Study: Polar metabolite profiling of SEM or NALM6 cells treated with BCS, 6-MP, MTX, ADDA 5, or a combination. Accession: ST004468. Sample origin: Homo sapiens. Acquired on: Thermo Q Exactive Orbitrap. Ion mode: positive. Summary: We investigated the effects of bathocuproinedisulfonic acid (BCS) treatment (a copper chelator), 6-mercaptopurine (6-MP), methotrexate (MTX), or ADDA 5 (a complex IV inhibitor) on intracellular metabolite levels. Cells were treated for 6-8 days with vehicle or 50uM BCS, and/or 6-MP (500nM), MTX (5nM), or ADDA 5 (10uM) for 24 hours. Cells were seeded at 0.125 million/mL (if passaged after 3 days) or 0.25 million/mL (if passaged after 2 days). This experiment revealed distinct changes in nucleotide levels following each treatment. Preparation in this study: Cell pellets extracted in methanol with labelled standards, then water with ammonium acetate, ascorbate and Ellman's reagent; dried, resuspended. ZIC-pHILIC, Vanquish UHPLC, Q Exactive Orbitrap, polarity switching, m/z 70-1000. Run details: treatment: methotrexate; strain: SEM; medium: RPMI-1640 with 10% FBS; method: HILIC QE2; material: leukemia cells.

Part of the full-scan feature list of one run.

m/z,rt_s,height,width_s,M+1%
220.082,591,1.2e6,13,-
184.094,591,4.9e5,12,-
660.146,591,3.2e5,31,-
109.076,591,3.1e5,42,-
159.077,591,2.1e5,9,-
345.105,591,1.8e5,9,-
710.116,593,4.8e5,12,26
138.055,593,2.7e5,42,-
306.264,593,2.2e5,45,-
559.152,593,1.5e5,23,-
88.039,594,1.6e6,12,-
139.055,594,1.1e6,12,-
311.051,594,9.2e5,15,17
74.024,594,4.8e5,18,-
188.103,594,2.0e5,19,-
271.092,594,1.8e5,25,-
120.066,595,1.3e6,7,-
116.034,595,7.1e5,12,-
437.092,595,5.5e5,16,-
382.145,595,3.0e5,18,-
92.046,595,2.5e5,13,-
322.124,595,2.1e5,23,-
225.087,595,1.6e5,29,-
161.096,595,1.5e5,12,-
306.075,597,1.2e6,13,-
376.098,597,8.0e5,15,-
691.137,597,6.3e5,15,-
392.287,597,6.0e5,632,-
428.093,597,4.9e5,16,-
267.061,597,3.3e5,16,-
310.113,597,3.2e5,38,-
430.038,597,2.5e5,22,-
201.087,597,2.2e5,45,-
351.043,597,2.2e5,12,-
560.078,597,2.1e5,15,-
394.145,597,1.8e5,26,-
178.159,597,1.5e5,6,-
76.459,597,1.5e5,7,-
72.081,597,1.5e5,13,-
981.142,598,4.7e5,12,39
454.119,598,3.4e5,19,-
279.082,598,2.9e5,18,-
272.999,598,2.7e5,13,-
140.011,598,2.1e5,10,-
433.331,598,1.7e5,35,-
136.039,598,1.6e5,41,-
254.113,598,1.6e5,12,-
527.052,600,1.2e6,16,26
261.071,600,1.0e6,15,-
98.984,600,1.0e6,15,-
376.027,600,3.4e5,12,-
355.011,600,2.0e5,9,-
309.079,600,1.7e5,7,-
184.052,600,1.6e5,16,-
173.021,601,9.4e5,13,-
180.066,601,8.3e5,18,-
214.119,601,7.3e5,38,-
413.065,601,7.2e5,18,-
431.076,601,5.7e5,18,-
154.050,601,4.7e5,18,-
398.082,601,3.7e5,12,-
315.080,601,3.3e5,16,-
441.060,601,2.1e5,13,-
530.055,601,1.9e5,12,-
184.102,601,1.8e5,7,-
397.070,603,7.3e5,18,-
448.048,603,6.5e5,13,-
158.154,603,5.4e5,95,-
602.157,603,5.0e5,13,-
379.059,603,4.2e5,12,-
239.139,603,3.6e5,22,-
198.076,603,3.4e5,26,-
234.097,603,3.1e5,47,-
277.055,603,2.6e5,15,-
244.092,603,2.2e5,12,-
336.140,603,2.0e5,16,-
124.039,603,1.9e5,29,-
187.024,603,1.7e5,12,-
116.071,603,1.6e5,20,-
271.104,603,1.6e5,10,-
403.145,603,1.6e5,20,-
214.071,604,1.3e6,26,13
122.097,604,1.1e6,139,-
433.091,604,3.1e5,15,-
306.129,604,2.6e5,48,-
150.128,604,2.0e5,112,-
124.063,604,1.7e5,18,-
292.114,606,1.5e6,38,17
415.080,606,7.1e5,31,-
162.055,606,4.9e5,22,-
953.153,606,3.5e5,13,-
489.114,606,2.8e5,10,-
130.159,606,1.9e5,48,-
192.087,606,1.6e5,13,-
273.119,607,1.6e6,26,11
499.063,607,7.2e5,19,21
277.151,607,4.4e5,16,-
547.152,607,3.0e5,10,-
461.065,607,2.1e5,19,-
200.056,607,1.9e5,12,-
256.093,609,1.0e6,37,-
245.113,609,9.4e5,16,-
205.082,609,6.3e5,15,-
215.103,609,6.0e5,29,-
321.054,609,3.9e5,12,-
176.082,609,3.8e5,16,-
313.066,609,2.6e5,20,-
256.106,609,2.0e5,7,-
172.133,609,1.6e5,7,-
189.087,609,1.5e5,7,-
320.061,610,6.6e5,84,-
238.082,610,3.4e5,13,-
220.072,610,2.9e5,12,-
450.019,610,2.4e5,18,-
332.145,610,2.4e5,26,-
287.159,610,1.8e5,12,-
339.070,610,1.6e5,9,-
166.077,612,1.2e6,18,-
132.121,612,2.8e5,25,-
791.154,612,2.1e5,7,-
103.039,612,2.0e5,16,-
86.060,612,1.6e5,19,-
114.091,613,1.3e6,35,-
405.009,613,4.9e5,15,-
166.085,613,2.8e5,16,-
166.015,613,2.3e5,15,-
178.123,613,1.9e5,31,-
90.091,613,1.9e5,19,-
339.121,613,1.6e5,16,-
138.055,614,1.5e6,16,-
265.103,614,9.8e5,45,-
135.102,614,7.4e5,571,-
259.092,614,6.3e5,29,-
625.115,614,3.1e5,12,-
302.087,614,2.8e5,13,-
212.056,614,2.4e5,44,-
391.134,614,2.3e5,47,-
175.072,614,1.9e5,38,-
233.085,614,1.9e5,20,-
420.125,614,1.9e5,78,-
376.087,614,1.5e5,22,-
773.152,616,1.0e6,10,29
72.044,616,6.7e5,18,-
429.059,616,4.6e5,18,-
375.151,616,2.8e5,44,-
294.129,616,2.7e5,50,-
150.055,616,2.5e5,44,-
292.102,616,1.8e5,13,-
422.036,616,1.7e5,9,-
283.092,616,1.6e5,10,-
167.068,617,1.0e6,18,-
276.119,617,9.9e5,18,-
630.070,617,7.7e5,12,20
228.050,617,3.2e5,18,-
324.059,617,2.6e5,6,-
426.991,617,2.2e5,15,-
181.061,617,1.8e5,28,-
88.022,617,1.6e5,137,-
513.147,617,1.6e5,35,-
295.113,619,8.9e5,29,-
422.141,619,4.1e5,32,-
652.053,619,2.7e5,32,-
615.154,619,2.7e5,15,-
183.077,619,2.6e5,32,-
129.018,619,2.4e5,21,-
139.050,619,2.2e5,115,-
166.128,619,2.1e5,26,-
139.058,619,1.6e5,10,-
449.104,620,7.8e5,41,-
268.103,620,5.6e5,65,-
341.098,620,4.8e5,23,-
185.056,620,3.6e5,53,-
463.119,620,3.0e5,16,-
335.108,620,2.6e5,34,-
215.055,620,2.4e5,21,-
416.082,620,2.3e5,56,-
197.045,620,2.1e5,26,-
487.141,620,2.1e5,18,-
169.079,620,1.9e5,13,-
323.108,622,5.5e5,19,-
254.087,622,4.4e5,13,-
757.088,622,4.2e5,13,-
178.071,622,2.2e5,54,-
258.080,622,2.1e5,37,-
167.045,622,1.9e5,31,-
379.134,622,1.8e5,25,-
244.093,622,1.6e5,12,-
447.070,622,1.6e5,19,-
197.056,622,1.6e5,15,-
303.082,623,1.7e6,38,15
356.130,623,8.0e5,13,-
276.071,623,7.9e5,29,-
431.093,623,5.6e5,31,-
104.071,623,5.3e5,133,-
248.076,623,4.6e5,71,-
259.056,623,4.2e5,13,-
131.034,623,3.9e5,21,-
112.039,623,3.8e5,28,-
156.029,623,3.7e5,26,-
272.088,623,3.1e5,28,-
